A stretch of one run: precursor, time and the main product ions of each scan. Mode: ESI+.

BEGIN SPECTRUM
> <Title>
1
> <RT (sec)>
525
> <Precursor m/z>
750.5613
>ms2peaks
750.555: 100%,
709.357: 24%,
88.113: 9%,
369.357: 7%,
397.384: 6%,
287.266: 3%,
163.075: 2%,
343.157: 2%,
732.609: 2%,
715.589: 2%
END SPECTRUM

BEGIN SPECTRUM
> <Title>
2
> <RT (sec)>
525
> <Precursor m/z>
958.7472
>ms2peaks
958.738: 100%,
923.710: 49%,
623.503: 17%,
621.489: 10%,
597.488: 6%,
619.466: 4%,
337.274: 3%,
339.289: 2%,
940.732: 2%,
905.740: 2%
END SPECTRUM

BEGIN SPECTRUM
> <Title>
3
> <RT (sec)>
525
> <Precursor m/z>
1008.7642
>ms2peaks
1008.761: 100%,
647.504: 43%,
973.726: 38%,
645.489: 8%,
671.507: 3%,
309.222: 3%,
337.273: 2%,
669.470: 1%,
291.214: 1%,
669.500: 1%
END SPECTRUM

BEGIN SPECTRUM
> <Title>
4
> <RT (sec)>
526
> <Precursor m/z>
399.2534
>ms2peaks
399.248: 100%,
299.163: 66%,
338.963: 54%,
381.319: 29%,
256.958: 18%,
256.973: 15%,
199.075: 13%,
173.093: 10%,
214.948: 9%,
356.975: 9%
END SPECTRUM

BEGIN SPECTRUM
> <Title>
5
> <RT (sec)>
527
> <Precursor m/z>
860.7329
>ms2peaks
825.698: 100%,
860.726: 82%,
547.478: 11%,
569.443: 9%,
597.483: 8%,
563.459: 6%,
549.478: 6%,
543.444: 6%,
842.584: 6%,
615.493: 5%
END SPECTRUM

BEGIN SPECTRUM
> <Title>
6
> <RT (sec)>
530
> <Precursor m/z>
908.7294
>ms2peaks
908.723: 100%,
891.708: 23%,
873.718: 18%,
547.473: 8%,
611.468: 7%,
749.616: 5%,
613.485: 5%,
579.523: 4%,
597.484: 4%,
617.503: 4%
END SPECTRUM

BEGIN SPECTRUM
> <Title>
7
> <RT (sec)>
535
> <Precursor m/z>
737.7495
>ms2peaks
737.748: 100%,
88.114: 32%,
632.633: 21%,
650.645: 9%,
264.268: 4%,
384.371: 2%,
614.621: 1%,
383.368: 1%,
702.583: 1%,
720.585: 1%
END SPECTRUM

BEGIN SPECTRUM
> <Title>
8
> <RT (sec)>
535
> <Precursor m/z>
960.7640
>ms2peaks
960.757: 100%,
925.727: 74%,
623.502: 28%,
599.503: 21%,
625.518: 18%,
621.488: 8%,
645.487: 4%,
339.290: 3%,
337.274: 3%,
285.223: 2%
END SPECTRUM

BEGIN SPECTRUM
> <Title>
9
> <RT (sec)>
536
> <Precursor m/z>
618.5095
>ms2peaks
618.515: 100%,
228.266: 31%,
559.174: 31%,
88.113: 17%,
601.576: 14%,
601.612: 9%,
557.171: 7%,
583.304: 5%,
559.153: 3%,
391.279: 3%
END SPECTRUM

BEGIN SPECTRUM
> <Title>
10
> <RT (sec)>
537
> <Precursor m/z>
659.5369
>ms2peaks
659.536: 100%,
369.352: 56%,
264.268: 7%,
265.272: 7%,
641.637: 4%,
161.133: 3%,
291.196: 3%,
149.133: 3%,
175.146: 2%,
147.115: 2%
END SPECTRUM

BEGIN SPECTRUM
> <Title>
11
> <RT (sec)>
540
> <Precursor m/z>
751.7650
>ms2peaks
710.382: 100%,
751.762: 58%,
102.129: 23%,
88.114: 9%,
709.387: 4%,
397.384: 4%,
398.383: 3%,
632.645: 3%,
709.561: 2%,
693.583: 2%
END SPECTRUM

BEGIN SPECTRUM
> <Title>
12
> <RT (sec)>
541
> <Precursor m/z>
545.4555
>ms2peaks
545.454: 100%,
527.527: 25%,
219.104: 16%,
275.164: 10%,
527.546: 8%,
293.175: 5%,
177.090: 4%,
527.443: 4%,
233.152: 4%,
229.176: 2%
END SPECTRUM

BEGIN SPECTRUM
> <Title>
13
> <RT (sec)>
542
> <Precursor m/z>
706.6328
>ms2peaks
370.356: 100%,
371.359: 72%,
369.352: 54%,
671.568: 40%,
367.336: 12%,
302.219: 6%,
301.218: 4%,
368.339: 3%,
147.117: 3%,
161.133: 3%
END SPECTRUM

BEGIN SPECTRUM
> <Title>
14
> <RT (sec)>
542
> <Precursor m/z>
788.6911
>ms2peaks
788.686: 100%,
102.128: 38%,
184.074: 31%,
639.538: 12%,
567.471: 5%,
88.114: 5%,
651.522: 3%,
185.074: 3%,
695.329: 3%,
499.426: 3%
END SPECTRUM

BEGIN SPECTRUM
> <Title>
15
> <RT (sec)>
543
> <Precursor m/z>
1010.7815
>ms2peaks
1010.778: 100%,
975.740: 51%,
649.518: 46%,
647.501: 13%,
339.292: 4%,
693.488: 3%,
309.221: 3%,
923.723: 3%,
993.743: 3%,
645.487: 2%
END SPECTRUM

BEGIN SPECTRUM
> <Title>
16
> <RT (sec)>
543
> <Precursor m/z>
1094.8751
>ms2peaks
369.351: 100%,
669.558: 48%,
1094.869: 44%,
704.601: 39%,
367.335: 8%,
301.215: 7%,
391.286: 4%,
1029.835: 2%
END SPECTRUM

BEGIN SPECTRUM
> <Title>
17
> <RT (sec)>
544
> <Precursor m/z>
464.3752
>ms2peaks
74.097: 100%,
464.380: 91%,
447.346: 74%,
88.115: 49%,
343.017: 26%,
149.023: 24%,
447.129: 22%,
149.028: 21%,
429.375: 15%,
429.360: 7%
END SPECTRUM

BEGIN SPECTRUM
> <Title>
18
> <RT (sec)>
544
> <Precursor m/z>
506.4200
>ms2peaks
116.146: 100%,
506.413: 98%,
88.114: 50%,
102.129: 24%,
159.133: 10%,
239.050: 8%,
74.094: 5%
END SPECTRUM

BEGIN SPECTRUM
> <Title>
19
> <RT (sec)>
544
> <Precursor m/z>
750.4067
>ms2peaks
709.380: 100%,
88.113: 17%,
397.381: 13%,
750.396: 13%,
733.622: 3%,
693.346: 3%,
715.589: 2%,
450.367: 2%
END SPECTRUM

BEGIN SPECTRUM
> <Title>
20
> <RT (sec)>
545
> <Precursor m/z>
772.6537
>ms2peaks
772.644: 100%,
369.121: 7%,
295.106: 6%,
88.114: 6%,
221.082: 6%,
699.552: 5%,
184.072: 5%,
643.492: 4%,
699.526: 4%,
653.557: 3%
END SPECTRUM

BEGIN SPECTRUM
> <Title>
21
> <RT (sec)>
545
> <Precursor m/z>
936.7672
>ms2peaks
936.757: 100%,
575.503: 90%,
901.728: 75%,
601.517: 11%,
599.503: 9%,
645.483: 8%,
621.484: 7%,
309.222: 5%,
919.735: 3%,
619.470: 3%
END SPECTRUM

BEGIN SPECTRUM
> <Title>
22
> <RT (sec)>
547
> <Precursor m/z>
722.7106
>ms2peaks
722.711: 100%,
369.352: 28%,
704.689: 18%,
59.063: 15%,
687.618: 15%,
370.356: 11%,
371.358: 9%,
705.639: 7%,
425.373: 4%,
687.561: 4%
END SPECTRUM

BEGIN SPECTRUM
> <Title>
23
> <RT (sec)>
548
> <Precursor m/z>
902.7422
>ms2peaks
902.739: 100%,
867.718: 13%,
575.502: 10%,
885.717: 5%,
629.487: 5%,
605.471: 4%,
576.514: 3%,
629.464: 3%,
587.473: 2%,
577.521: 2%
END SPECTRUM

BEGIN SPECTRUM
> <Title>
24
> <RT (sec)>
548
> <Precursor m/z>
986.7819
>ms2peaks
986.778: 100%,
951.739: 65%,
625.519: 39%,
649.518: 11%,
623.502: 9%,
647.507: 6%,
339.289: 6%,
669.489: 3%,
309.220: 3%,
651.533: 2%
END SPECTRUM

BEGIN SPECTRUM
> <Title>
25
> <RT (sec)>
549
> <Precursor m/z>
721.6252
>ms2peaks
721.616: 100%,
370.353: 19%,
580.535: 17%,
686.625: 16%,
59.063: 7%,
686.578: 6%,
704.612: 5%,
579.550: 4%,
368.342: 4%,
369.350: 3%
END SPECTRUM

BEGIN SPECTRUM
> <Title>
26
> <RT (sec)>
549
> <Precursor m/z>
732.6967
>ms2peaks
370.355: 100%,
371.360: 54%,
369.351: 49%,
697.583: 29%,
732.694: 16%,
147.117: 4%,
161.133: 4%,
328.234: 4%,
244.217: 2%,
259.241: 2%
END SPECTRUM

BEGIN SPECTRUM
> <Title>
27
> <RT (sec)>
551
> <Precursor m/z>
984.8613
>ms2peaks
967.737: 100%,
88.114: 50%,
949.795: 34%,
369.361: 28%,
623.503: 28%,
663.498: 27%,
625.512: 27%,
671.577: 22%,
649.522: 21%,
931.771: 21%
END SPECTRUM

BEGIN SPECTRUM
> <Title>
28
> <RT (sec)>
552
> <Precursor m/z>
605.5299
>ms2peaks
605.530: 100%,
369.352: 58%,
587.448: 8%,
569.439: 7%,
237.183: 6%,
545.424: 5%,
214.254: 3%,
161.131: 2%,
313.280: 2%,
175.147: 2%
END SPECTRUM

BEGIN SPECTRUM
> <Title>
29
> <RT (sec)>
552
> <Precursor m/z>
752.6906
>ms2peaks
752.688: 100%,
88.113: 39%,
735.565: 4%,
383.158: 4%,
366.152: 3%,
735.499: 3%,
384.167: 3%,
735.641: 2%,
365.158: 2%,
647.653: 2%
END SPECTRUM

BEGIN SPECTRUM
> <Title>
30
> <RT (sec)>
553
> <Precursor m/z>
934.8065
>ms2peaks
934.797: 100%,
917.719: 26%,
899.766: 16%,
615.500: 14%,
605.550: 13%,
617.516: 10%,
575.501: 9%,
661.481: 6%,
775.652: 4%,
881.758: 4%
END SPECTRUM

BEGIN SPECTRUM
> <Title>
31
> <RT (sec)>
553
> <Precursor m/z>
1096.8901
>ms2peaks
369.352: 100%,
671.574: 56%,
706.612: 33%,
1096.887: 25%,
391.283: 12%,
367.336: 10%,
303.231: 8%,
688.600: 2%
END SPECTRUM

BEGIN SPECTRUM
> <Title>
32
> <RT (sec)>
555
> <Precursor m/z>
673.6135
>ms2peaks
370.356: 100%,
371.359: 68%,
369.352: 47%,
304.237: 8%,
303.232: 6%,
638.615: 6%,
368.340: 5%,
161.133: 5%,
147.118: 5%,
305.239: 4%
END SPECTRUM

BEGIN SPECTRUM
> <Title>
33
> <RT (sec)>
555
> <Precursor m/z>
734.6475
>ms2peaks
734.641: 100%,
369.351: 29%,
616.167: 5%,
184.076: 4%,
699.630: 3%,
396.373: 3%,
395.369: 2%,
716.620: 2%,
716.648: 2%,
678.556: 2%
END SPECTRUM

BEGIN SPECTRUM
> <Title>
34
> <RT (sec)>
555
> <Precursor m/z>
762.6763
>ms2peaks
762.673: 100%,
680.621: 62%,
184.074: 34%,
74.098: 11%,
745.735: 4%,
369.351: 3%,
465.398: 2%,
702.595: 2%,
219.174: 2%,
343.256: 2%
END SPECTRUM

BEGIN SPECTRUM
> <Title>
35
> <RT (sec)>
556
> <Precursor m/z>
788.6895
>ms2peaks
788.689: 100%,
184.074: 12%,
100.113: 10%,
359.194: 6%,
341.180: 4%,
360.191: 4%,
369.355: 4%,
342.182: 3%,
370.355: 3%,
499.419: 3%
END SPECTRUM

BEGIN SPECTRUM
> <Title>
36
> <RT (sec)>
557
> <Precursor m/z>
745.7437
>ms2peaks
745.737: 100%,
88.113: 62%,
384.367: 4%,
383.367: 4%,
641.625: 2%,
88.076: 2%,
710.595: 2%
END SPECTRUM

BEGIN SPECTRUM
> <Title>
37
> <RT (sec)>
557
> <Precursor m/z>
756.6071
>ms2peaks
756.603: 100%,
696.584: 34%,
337.241: 15%,
355.252: 7%,
714.594: 2%,
397.290: 2%,
416.305: 1%,
360.349: 1%,
635.516: 1%
END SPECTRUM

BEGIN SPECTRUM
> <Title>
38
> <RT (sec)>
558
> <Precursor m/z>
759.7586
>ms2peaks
102.129: 100%,
759.756: 99%,
184.073: 87%,
699.591: 12%,
185.075: 11%,
337.240: 6%,
696.586: 4%,
100.112: 4%,
71.062: 4%,
338.242: 4%
END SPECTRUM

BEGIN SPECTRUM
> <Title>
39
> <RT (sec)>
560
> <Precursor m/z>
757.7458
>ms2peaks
757.742: 100%,
697.584: 90%,
337.242: 31%,
338.244: 26%,
100.113: 24%,
355.255: 15%,
356.254: 9%,
696.591: 7%,
369.355: 6%,
739.607: 6%
END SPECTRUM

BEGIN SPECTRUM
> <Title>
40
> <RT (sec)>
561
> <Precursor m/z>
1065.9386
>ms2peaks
391.284: 100%,
640.628: 71%,
1065.938: 32%,
675.665: 30%,
149.023: 9%,
279.158: 5%,
360.355: 5%,
658.641: 4%,
401.194: 4%,
408.309: 4%
END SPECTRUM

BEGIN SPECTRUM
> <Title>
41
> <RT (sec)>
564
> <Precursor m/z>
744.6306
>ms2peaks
744.627: 100%,
383.371: 48%,
709.579: 23%,
369.352: 4%,
193.117: 3%,
102.129: 2%,
88.114: 2%,
184.078: 2%,
88.118: 1%
END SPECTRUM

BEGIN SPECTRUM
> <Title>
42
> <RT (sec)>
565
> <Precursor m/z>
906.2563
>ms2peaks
906.259: 100%,
429.088: 15%,
355.068: 11%,
870.766: 6%,
341.019: 4%,
281.050: 3%,
577.521: 2%,
221.082: 2%,
600.496: 2%,
889.243: 2%
END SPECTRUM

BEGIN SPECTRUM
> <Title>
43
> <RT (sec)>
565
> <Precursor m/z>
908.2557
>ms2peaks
908.256: 100%,
429.088: 8%,
355.070: 5%,
356.070: 5%,
430.091: 4%,
597.490: 4%,
431.099: 3%,
281.047: 3%,
431.084: 2%,
357.076: 2%
END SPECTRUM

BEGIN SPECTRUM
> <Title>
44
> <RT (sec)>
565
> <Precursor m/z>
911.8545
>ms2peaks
911.853: 100%,
894.729: 20%,
806.742: 14%,
576.502: 9%,
88.113: 7%,
575.499: 6%,
810.626: 5%,
638.482: 4%,
824.735: 3%,
612.471: 2%
END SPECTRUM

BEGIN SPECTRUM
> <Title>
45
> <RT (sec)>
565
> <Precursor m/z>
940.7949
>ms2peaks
905.758: 100%,
940.790: 76%,
603.534: 34%,
577.518: 21%,
649.515: 13%,
623.503: 13%,
578.523: 11%,
579.524: 9%,
575.503: 3%,
625.514: 3%
END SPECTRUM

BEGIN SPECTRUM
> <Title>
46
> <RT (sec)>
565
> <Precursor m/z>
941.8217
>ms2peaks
906.763: 100%,
604.536: 28%,
578.524: 15%,
603.533: 14%,
650.524: 10%,
624.504: 10%,
577.519: 8%,
623.506: 5%,
579.528: 4%,
649.521: 4%
END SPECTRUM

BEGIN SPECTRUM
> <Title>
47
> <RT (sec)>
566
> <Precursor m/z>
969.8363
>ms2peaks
969.828: 100%,
184.074: 17%,
934.786: 5%,
685.562: 5%,
966.662: 2%,
687.500: 1%,
367.225: 1%
END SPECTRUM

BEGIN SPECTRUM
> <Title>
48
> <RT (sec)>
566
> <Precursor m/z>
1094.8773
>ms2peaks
687.571: 100%,
369.352: 63%,
319.228: 47%,
1094.864: 41%,
704.597: 18%,
969.751: 6%,
301.215: 4%,
1059.875: 3%,
1077.607: 3%,
1077.573: 2%
END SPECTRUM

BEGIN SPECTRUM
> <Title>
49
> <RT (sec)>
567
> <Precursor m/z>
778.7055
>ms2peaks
743.620: 100%,
88.113: 29%,
761.630: 27%,
491.341: 23%,
221.047: 14%,
473.328: 14%,
237.042: 11%,
507.334: 6%,
253.039: 5%,
116.145: 5%
END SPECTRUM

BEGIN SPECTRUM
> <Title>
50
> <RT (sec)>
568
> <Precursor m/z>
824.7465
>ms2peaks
520.509: 100%,
824.749: 32%,
806.739: 26%,
264.269: 24%,
502.499: 10%,
282.281: 3%
END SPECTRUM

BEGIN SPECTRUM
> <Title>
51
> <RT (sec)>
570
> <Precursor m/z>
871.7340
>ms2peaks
871.731: 100%,
615.499: 20%,
589.483: 19%,
577.519: 14%,
277.217: 5%,
854.776: 3%,
713.600: 2%,
574.519: 2%,
575.494: 1%,
591.492: 1%
END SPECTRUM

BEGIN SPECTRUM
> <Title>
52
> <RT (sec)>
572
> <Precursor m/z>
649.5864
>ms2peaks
562.408: 100%,
88.114: 23%,
632.610: 20%,
631.639: 20%,
279.228: 20%,
371.359: 15%,
589.471: 5%,
259.282: 5%,
369.347: 4%
END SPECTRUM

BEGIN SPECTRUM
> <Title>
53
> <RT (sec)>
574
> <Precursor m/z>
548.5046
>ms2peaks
475.414: 100%,
419.350: 92%,
548.499: 66%,
149.059: 37%,
167.071: 27%,
531.472: 21%,
376.395: 20%,
107.051: 19%,
531.420: 16%,
163.111: 14%
END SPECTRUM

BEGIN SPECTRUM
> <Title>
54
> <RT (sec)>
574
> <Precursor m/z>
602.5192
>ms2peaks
602.515: 100%,
88.113: 39%,
567.520: 5%,
455.328: 2%,
500.224: 1%
END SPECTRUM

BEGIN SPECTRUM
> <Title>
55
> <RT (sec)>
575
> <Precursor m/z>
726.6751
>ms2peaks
691.647: 100%,
509.448: 96%,
481.414: 78%,
691.673: 65%,
88.114: 54%,
481.437: 53%,
453.390: 51%,
495.433: 50%,
467.405: 43%,
523.466: 41%
END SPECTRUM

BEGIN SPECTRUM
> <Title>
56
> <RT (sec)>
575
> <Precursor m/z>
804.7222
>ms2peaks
804.713: 100%,
414.266: 51%,
413.265: 40%,
88.113: 30%,
745.477: 14%,
545.447: 12%,
739.606: 12%,
612.895: 8%,
744.476: 8%,
621.474: 7%
END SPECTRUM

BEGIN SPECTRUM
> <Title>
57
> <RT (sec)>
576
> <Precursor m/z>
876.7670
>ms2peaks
876.758: 100%,
577.485: 16%,
603.493: 16%,
859.727: 15%,
859.762: 12%,
563.501: 11%,
589.489: 9%,
841.778: 7%,
575.456: 7%,
565.511: 6%
END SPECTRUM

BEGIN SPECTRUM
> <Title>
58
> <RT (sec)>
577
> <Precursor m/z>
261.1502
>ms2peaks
98.977: 100%,
99.980: 39%,
141.006: 34%,
116.993: 31%,
158.993: 28%,
140.004: 21%,
200.022: 18%,
141.039: 17%,
158.923: 16%,
178.011: 13%
END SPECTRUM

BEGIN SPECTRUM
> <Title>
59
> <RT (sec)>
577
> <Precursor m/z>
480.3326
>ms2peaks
88.113: 100%,
89.117: 30%,
480.336: 12%,
297.081: 6%,
463.375: 6%,
89.071: 4%,
281.049: 4%,
102.129: 3%,
372.971: 3%,
225.043: 2%
END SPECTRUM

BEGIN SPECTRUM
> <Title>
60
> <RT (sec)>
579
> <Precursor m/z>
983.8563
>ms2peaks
966.732: 100%,
657.501: 4%,
292.236: 3%,
291.233: 3%,
948.806: 3%,
658.508: 3%,
505.109: 2%,
965.733: 2%,
431.092: 2%
END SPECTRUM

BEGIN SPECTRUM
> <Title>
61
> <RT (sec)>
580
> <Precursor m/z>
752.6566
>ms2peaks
623.505: 100%,
679.566: 44%,
567.438: 36%,
353.211: 33%,
297.147: 28%,
241.085: 20%,
511.381: 15%,
199.075: 6%,
255.139: 6%,
88.114: 5%
END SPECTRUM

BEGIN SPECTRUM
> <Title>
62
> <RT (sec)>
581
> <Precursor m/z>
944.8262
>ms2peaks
944.818: 100%,
909.788: 83%,
631.561: 11%,
607.559: 9%,
927.780: 8%,
599.505: 8%,
606.559: 8%,
627.530: 6%,
605.541: 5%,
625.525: 4%
END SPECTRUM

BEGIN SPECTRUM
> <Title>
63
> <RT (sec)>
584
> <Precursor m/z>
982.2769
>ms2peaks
982.278: 100%,
964.733: 43%,
965.736: 29%,
291.231: 6%,
656.500: 6%,
429.087: 5%,
281.049: 4%,
355.070: 4%,
505.105: 4%,
430.090: 4%
END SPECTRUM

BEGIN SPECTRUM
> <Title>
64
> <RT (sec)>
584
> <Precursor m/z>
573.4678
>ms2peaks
538.485: 100%,
59.063: 47%,
529.167: 30%,
413.260: 18%,
183.193: 17%
END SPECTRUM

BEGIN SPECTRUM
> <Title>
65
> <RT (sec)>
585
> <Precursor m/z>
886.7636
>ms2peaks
575.500: 100%,
869.725: 16%,
601.518: 8%,
573.492: 6%,
613.486: 4%,
627.536: 4%,
217.195: 2%,
851.707: 2%,
88.113: 2%,
603.521: 2%
END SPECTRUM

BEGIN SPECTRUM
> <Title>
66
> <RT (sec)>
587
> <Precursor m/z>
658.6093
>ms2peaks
367.336: 100%,
338.344: 16%,
385.349: 10%,
321.312: 5%,
623.418: 3%,
623.583: 3%,
641.623: 3%,
303.312: 2%,
301.293: 2%,
175.153: 2%
END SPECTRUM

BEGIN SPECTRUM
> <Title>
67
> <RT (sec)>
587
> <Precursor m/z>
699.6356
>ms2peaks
699.637: 100%,
579.529: 91%,
601.515: 73%,
601.492: 28%,
595.176: 28%,
401.342: 22%,
579.557: 20%,
59.062: 20%,
402.346: 17%,
399.365: 17%
END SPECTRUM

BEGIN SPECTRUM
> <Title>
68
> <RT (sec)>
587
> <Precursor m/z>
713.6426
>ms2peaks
713.643: 100%,
429.368: 39%,
678.635: 14%,
401.378: 9%,
343.230: 6%,
345.233: 6%,
177.087: 5%,
369.355: 5%,
317.246: 5%,
331.278: 5%
END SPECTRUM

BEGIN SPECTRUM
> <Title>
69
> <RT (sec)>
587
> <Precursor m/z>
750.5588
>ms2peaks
750.556: 100%,
715.656: 22%,
733.612: 22%,
677.543: 11%,
88.114: 11%,
621.486: 7%,
351.198: 5%,
370.364: 3%,
407.259: 3%,
715.767: 3%
END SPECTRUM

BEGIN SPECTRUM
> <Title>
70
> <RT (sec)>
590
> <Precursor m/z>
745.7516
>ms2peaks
745.751: 100%,
88.113: 26%,
709.558: 6%,
667.490: 3%,
709.539: 3%,
545.441: 2%,
383.399: 2%,
88.076: 1%,
551.486: 1%,
467.393: 1%
END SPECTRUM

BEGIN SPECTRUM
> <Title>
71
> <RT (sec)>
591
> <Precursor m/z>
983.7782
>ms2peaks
983.776: 100%,
966.736: 12%,
647.501: 10%,
923.665: 8%,
623.508: 5%,
925.696: 5%,
939.687: 4%,
59.063: 4%,
948.791: 4%,
898.696: 4%
END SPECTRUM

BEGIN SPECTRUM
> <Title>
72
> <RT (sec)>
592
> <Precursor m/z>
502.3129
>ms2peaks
502.318: 100%,
88.114: 46%,
485.351: 19%,
359.213: 2%
END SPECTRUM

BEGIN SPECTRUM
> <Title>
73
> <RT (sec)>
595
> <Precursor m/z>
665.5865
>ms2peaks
665.577: 100%,
369.350: 82%,
648.677: 51%,
497.264: 48%,
370.344: 22%,
648.533: 13%,
648.549: 13%,
578.524: 12%,
394.403: 7%,
651.525: 4%
END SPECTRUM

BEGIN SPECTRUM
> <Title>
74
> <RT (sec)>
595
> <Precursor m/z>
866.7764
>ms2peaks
866.776: 100%,
551.500: 24%,
575.501: 16%,
593.509: 14%,
579.533: 13%,
577.516: 11%,
562.552: 9%,
849.735: 5%,
565.490: 5%,
521.458: 4%
END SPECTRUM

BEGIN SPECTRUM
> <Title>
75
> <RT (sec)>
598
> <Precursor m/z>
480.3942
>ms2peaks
88.113: 100%,
480.395: 49%,
89.117: 24%,
463.370: 5%,
102.128: 5%,
223.066: 4%,
445.367: 2%,
90.122: 2%,
373.123: 2%
END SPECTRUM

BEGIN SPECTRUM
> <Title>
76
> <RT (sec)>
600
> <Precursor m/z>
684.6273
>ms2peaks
369.351: 100%,
684.622: 82%,
649.590: 13%,
649.636: 6%,
667.611: 5%,
203.178: 4%,
523.489: 3%,
666.600: 3%,
387.356: 3%,
81.071: 3%
END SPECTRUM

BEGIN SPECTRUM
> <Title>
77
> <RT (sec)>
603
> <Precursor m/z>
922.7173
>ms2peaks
905.750: 100%,
603.525: 100%,
602.524: 96%,
601.513: 85%,
600.507: 61%,
625.510: 55%,
624.504: 46%,
623.498: 46%,
576.507: 32%,
622.492: 30%
END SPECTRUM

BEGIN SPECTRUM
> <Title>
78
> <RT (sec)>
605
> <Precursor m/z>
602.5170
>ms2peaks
602.520: 100%,
88.114: 40%,
264.268: 25%,
584.575: 18%,
262.255: 15%,
280.265: 7%,
572.569: 4%,
250.255: 4%,
337.227: 2%,
282.291: 2%
END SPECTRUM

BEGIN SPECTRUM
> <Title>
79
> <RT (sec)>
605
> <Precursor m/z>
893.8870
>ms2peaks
876.716: 100%,
828.657: 54%,
846.678: 46%,
876.783: 39%,
549.491: 28%,
606.562: 28%,
858.716: 26%,
575.502: 23%,
577.521: 22%,
621.485: 16%
END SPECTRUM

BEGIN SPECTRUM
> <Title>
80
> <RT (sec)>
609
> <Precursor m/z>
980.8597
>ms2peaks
980.852: 100%,
963.729: 45%,
102.129: 17%,
655.496: 6%,
291.233: 4%,
347.260: 2%
END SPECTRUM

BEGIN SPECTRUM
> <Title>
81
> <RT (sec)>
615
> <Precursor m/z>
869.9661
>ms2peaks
782.565: 100%,
551.488: 22%,
535.469: 16%,
313.264: 10%,
613.470: 10%,
853.695: 9%,
749.563: 8%,
551.513: 7%,
549.493: 7%,
537.481: 7%
END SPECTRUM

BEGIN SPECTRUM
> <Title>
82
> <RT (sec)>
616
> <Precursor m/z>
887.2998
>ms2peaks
887.294: 100%,
582.836: 41%,
877.728: 31%,
581.832: 23%,
614.895: 22%,
613.892: 9%,
868.821: 5%,
587.499: 5%,
601.520: 4%,
589.518: 4%
END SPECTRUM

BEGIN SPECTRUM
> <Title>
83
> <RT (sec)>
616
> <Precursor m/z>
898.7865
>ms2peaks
601.514: 100%,
599.499: 86%,
881.754: 84%,
898.779: 84%,
603.528: 24%,
863.745: 12%,
263.237: 9%,
895.892: 8%,
339.289: 6%,
337.274: 5%
END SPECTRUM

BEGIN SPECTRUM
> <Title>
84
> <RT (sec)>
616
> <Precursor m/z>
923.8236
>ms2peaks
578.521: 100%,
906.760: 74%,
577.517: 65%,
604.537: 61%,
602.521: 60%,
624.506: 55%,
650.520: 39%,
603.533: 34%,
601.518: 33%,
576.504: 29%
END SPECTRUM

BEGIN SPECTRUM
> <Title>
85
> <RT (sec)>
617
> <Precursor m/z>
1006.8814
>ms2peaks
1006.873: 100%,
102.129: 23%,
971.879: 1%,
369.355: 1%,
989.875: 1%,
100.113: 1%,
60.085: 1%,
602.530: 1%,
575.483: 1%
END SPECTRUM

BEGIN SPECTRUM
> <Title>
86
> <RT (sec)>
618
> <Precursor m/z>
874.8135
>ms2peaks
577.509: 100%,
576.506: 79%,
601.510: 79%,
857.748: 70%,
600.505: 60%,
575.498: 57%,
579.524: 38%,
578.520: 35%,
574.489: 28%,
599.501: 16%
END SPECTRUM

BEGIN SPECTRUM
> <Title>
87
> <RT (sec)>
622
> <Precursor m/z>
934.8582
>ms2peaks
630.617: 100%,
934.860: 68%,
632.631: 21%,
612.608: 8%,
262.253: 7%,
264.269: 7%,
102.129: 7%,
916.848: 5%
END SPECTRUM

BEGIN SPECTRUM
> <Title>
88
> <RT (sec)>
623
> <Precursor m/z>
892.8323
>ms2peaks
892.824: 100%,
88.114: 18%,
857.705: 5%,
845.684: 4%,
827.650: 3%,
875.722: 2%,
577.518: 2%,
589.509: 1%,
599.498: 1%,
587.503: 1%
END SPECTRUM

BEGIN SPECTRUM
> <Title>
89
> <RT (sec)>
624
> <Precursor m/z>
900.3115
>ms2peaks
578.522: 100%,
601.517: 83%,
577.518: 55%,
603.533: 43%,
626.521: 32%,
882.754: 26%,
600.504: 24%,
579.524: 24%,
883.766: 22%,
599.501: 12%
END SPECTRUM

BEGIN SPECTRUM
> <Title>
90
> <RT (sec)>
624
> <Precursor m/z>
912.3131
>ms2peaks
912.312: 100%,
608.859: 21%,
607.852: 20%,
609.864: 19%,
610.871: 12%,
611.877: 10%,
612.883: 6%,
615.535: 3%,
613.891: 3%,
599.502: 1%
END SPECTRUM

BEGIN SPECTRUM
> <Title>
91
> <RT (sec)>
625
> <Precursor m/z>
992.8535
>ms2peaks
992.845: 100%,
975.805: 12%,
88.113: 8%,
932.689: 6%,
975.697: 4%,
601.512: 3%,
575.513: 3%,
930.776: 3%,
956.733: 3%,
879.720: 3%
END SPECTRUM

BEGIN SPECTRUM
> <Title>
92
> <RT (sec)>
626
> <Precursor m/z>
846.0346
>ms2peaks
758.558: 100%,
828.721: 26%,
828.663: 21%,
184.076: 18%,
548.493: 17%,
758.594: 10%,
547.492: 8%,
161.134: 7%,
151.146: 4%
END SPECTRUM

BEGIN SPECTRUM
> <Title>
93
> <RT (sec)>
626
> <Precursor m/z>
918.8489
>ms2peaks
613.889: 100%,
614.894: 41%,
612.885: 15%,
918.852: 7%,
615.897: 4%,
611.911: 2%
END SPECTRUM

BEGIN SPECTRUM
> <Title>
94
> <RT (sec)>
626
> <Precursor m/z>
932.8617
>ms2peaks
932.859: 100%,
102.129: 29%,
929.771: 2%,
88.114: 2%,
929.728: 2%,
914.901: 2%,
915.899: 1%,
650.632: 1%,
60.089: 1%,
929.818: 1%
END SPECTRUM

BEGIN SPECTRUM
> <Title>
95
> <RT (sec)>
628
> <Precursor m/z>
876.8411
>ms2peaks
577.513: 100%,
603.526: 91%,
579.526: 81%,
578.522: 77%,
576.507: 76%,
602.523: 74%,
575.503: 33%,
859.765: 30%,
601.519: 23%,
605.540: 6%
END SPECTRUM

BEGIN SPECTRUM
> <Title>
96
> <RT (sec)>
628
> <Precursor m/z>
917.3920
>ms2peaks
612.885: 100%,
613.891: 78%,
611.880: 25%,
614.897: 18%,
914.393: 5%,
610.901: 4%
END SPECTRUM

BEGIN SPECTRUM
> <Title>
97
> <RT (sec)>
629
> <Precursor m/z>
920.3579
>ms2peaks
920.355: 100%,
615.898: 63%,
614.895: 59%,
613.892: 28%,
616.902: 4%,
612.882: 3%,
917.391: 2%
END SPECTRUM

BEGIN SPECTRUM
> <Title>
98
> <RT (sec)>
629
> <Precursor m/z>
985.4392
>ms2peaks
88.113: 100%,
102.128: 31%,
89.117: 4%,
982.223: 3%
END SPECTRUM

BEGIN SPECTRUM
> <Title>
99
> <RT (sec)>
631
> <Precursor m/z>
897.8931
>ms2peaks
880.750: 100%,
537.497: 72%,
563.506: 71%,
576.497: 59%,
577.514: 56%,
600.505: 41%,
810.597: 38%,
810.621: 34%,
579.526: 32%,
578.514: 27%
END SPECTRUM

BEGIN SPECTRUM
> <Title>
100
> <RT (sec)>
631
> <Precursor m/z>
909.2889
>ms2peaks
909.292: 100%,
905.752: 23%,
605.839: 16%,
606.846: 15%,
608.858: 13%,
607.852: 12%,
604.836: 12%,
609.865: 9%,
610.869: 6%,
102.129: 4%
END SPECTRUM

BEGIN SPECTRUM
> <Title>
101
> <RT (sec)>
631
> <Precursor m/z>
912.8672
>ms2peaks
591.535: 100%,
894.860: 93%,
609.865: 50%,
608.859: 47%,
895.773: 36%,
610.873: 32%,
625.519: 28%,
611.877: 26%,
613.518: 18%,
632.632: 17%
END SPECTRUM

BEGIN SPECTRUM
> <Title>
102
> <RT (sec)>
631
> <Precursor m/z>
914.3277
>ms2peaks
914.328: 100%,
610.874: 32%,
609.868: 28%,
611.878: 24%,
612.885: 12%,
613.889: 5%,
608.860: 3%,
895.867: 2%,
911.394: 1%,
614.901: 1%
END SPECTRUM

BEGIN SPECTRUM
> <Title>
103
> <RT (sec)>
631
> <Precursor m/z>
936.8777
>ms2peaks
632.633: 100%,
936.874: 22%,
264.269: 12%,
614.622: 9%,
918.861: 9%
END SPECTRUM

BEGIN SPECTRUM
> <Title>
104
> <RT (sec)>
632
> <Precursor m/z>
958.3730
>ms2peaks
958.377: 100%,
654.620: 9%,
88.115: 7%,
102.129: 7%,
59.065: 5%,
654.594: 3%,
940.776: 3%,
940.813: 2%,
940.891: 1%
END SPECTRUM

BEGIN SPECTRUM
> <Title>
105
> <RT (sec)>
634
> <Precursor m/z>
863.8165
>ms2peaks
590.520: 100%,
566.521: 97%,
576.504: 80%,
564.504: 72%,
565.518: 53%,
589.517: 45%,
578.521: 42%,
563.504: 41%,
575.501: 37%,
604.534: 36%
END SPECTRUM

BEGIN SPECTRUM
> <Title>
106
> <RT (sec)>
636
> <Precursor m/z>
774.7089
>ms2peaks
774.702: 100%,
102.129: 98%,
369.351: 30%,
343.197: 21%,
695.574: 17%,
184.075: 9%,
757.805: 8%,
100.115: 6%,
406.191: 6%,
88.115: 5%
END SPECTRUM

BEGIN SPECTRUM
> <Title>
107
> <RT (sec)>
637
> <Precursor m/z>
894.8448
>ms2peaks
894.843: 100%,
88.114: 18%,
877.722: 2%,
847.669: 2%,
829.655: 2%,
859.696: 2%,
578.515: 2%,
829.680: 1%,
593.377: 1%,
859.725: 1%
END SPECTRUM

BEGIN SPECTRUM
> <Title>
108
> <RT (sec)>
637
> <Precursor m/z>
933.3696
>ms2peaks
933.370: 100%,
628.909: 25%,
612.883: 25%,
629.925: 22%,
613.889: 16%,
74.098: 4%,
627.894: 2%,
629.873: 2%,
650.620: 1%,
645.952: 1%
END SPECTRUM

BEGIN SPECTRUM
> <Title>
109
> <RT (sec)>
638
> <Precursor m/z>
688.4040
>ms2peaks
369.352: 100%,
273.251: 5%,
671.420: 3%,
88.117: 2%
END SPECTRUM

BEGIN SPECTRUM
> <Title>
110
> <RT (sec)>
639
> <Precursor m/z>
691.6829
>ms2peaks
370.355: 100%,
369.352: 87%,
161.133: 5%,
674.594: 5%,
147.117: 4%,
243.211: 3%,
135.117: 3%,
175.149: 3%,
259.243: 2%,
287.274: 2%
END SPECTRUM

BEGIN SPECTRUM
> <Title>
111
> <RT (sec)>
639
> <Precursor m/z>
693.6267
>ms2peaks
371.359: 100%,
370.356: 88%,
693.628: 50%,
372.362: 40%,
369.352: 29%,
676.600: 4%,
162.137: 2%,
161.132: 2%,
147.117: 2%
END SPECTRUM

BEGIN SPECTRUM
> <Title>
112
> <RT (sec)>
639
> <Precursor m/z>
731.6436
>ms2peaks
731.645: 100%,
59.064: 29%,
385.376: 5%,
713.756: 4%,
397.296: 3%,
383.373: 2%,
370.356: 1%
END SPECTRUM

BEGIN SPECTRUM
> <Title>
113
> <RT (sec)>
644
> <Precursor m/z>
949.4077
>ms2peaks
949.397: 100%,
644.940: 29%,
645.948: 17%,
612.887: 14%,
613.894: 9%,
629.545: 5%,
601.522: 5%,
643.936: 4%,
631.562: 4%,
611.880: 3%
END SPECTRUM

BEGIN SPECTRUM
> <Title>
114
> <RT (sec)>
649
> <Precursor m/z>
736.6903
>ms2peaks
88.114: 100%,
719.587: 68%,
701.581: 64%,
736.683: 62%,
719.736: 34%,
397.377: 34%,
397.394: 32%,
431.287: 29%,
701.552: 26%,
701.748: 26%
END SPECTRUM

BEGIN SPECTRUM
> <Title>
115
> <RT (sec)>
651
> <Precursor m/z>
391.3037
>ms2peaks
149.024: 100%,
167.034: 14%,
279.160: 8%,
71.088: 3%,
121.030: 2%,
113.135: 2%,
57.073: 2%
END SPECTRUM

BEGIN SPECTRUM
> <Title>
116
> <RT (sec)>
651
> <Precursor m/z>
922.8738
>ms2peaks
922.871: 100%,
88.114: 12%,
577.507: 2%,
74.099: 2%,
618.628: 2%,
919.923: 1%,
515.411: 1%,
905.811: 1%,
618.607: 1%,
620.514: 1%
END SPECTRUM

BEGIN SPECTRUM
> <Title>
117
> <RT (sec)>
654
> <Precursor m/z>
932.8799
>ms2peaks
633.576: 100%,
603.531: 58%,
631.558: 56%,
632.568: 53%,
635.588: 46%,
604.538: 40%,
605.540: 37%,
634.583: 35%,
915.826: 22%,
630.554: 20%
END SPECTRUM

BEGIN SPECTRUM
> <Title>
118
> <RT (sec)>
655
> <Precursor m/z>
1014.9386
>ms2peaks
1014.936: 100%,
866.819: 26%,
579.534: 17%,
102.128: 15%,
871.786: 6%,
872.783: 5%,
872.746: 3%,
871.750: 3%,
445.363: 2%,
88.115: 2%
END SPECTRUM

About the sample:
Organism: Rattus norvegicus
Time: 52 weeks of diet
Feeding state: Fed
Material: plasma
Treatment: caloric restriction 40%
Method: reversed phase LC-QTOF
Genotype: low capacity runner
Study: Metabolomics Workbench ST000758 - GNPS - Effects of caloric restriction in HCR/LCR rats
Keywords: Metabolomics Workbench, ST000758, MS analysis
